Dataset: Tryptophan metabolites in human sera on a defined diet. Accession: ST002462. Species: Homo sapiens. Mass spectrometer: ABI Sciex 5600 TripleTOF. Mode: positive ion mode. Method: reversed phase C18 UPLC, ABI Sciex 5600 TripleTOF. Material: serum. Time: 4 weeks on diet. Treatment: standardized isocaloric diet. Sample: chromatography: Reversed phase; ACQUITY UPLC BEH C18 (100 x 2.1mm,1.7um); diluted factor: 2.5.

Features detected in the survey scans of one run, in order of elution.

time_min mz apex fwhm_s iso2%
8.82 295.188 5.0e2 11 -
8.82 213.172 2.5e2 23 -
8.82 318.267 1.4e2 12 -
8.82 59.052 6.9e1 30 -
8.86 419.313 5.1e2 16 -
8.86 118.097 4.0e2 32 -
8.86 235.196 3.5e2 16 -
8.86 170.137 3.4e2 18 -
8.86 203.075 2.3e2 12 -
8.86 256.185 2.2e2 14 -
8.86 245.107 2.1e2 21 -
8.86 129.081 2.0e2 41 -
8.86 142.980 2.0e2 44 -
8.86 144.118 1.9e2 9 -
8.86 155.097 1.6e2 18 -
8.86 275.161 1.5e2 21 -
8.86 167.092 1.4e2 23 -
8.86 191.126 1.4e2 18 -
8.86 132.016 1.3e2 34 -
8.86 243.912 1.3e2 41 -
8.86 115.950 1.1e2 21 -
8.86 100.084 9.1e1 83 -
8.86 99.957 7.0e1 14 -
8.89 169.140 2.8e2 14 -
8.89 151.126 2.1e2 21 -
8.89 413.317 8.4e1 28 -
8.89 100.940 5.8e1 25 -
8.93 314.272 7.7e2 14 -
8.93 302.176 1.4e2 25 -
8.93 225.175 1.2e2 23 -
8.93 225.139 1.2e2 21 -
8.97 172.151 6.6e2 12 -
8.97 71.934 2.5e2 16 -
8.97 91.061 2.5e2 28 -
8.97 199.118 1.4e2 12 -
8.97 254.175 1.1e2 25 -
8.97 79.004 5.6e1 25 -
8.97 138.000 5.2e1 18 -
9.05 85.071 9.8e2 9 -
9.05 95.093 7.7e2 11 -
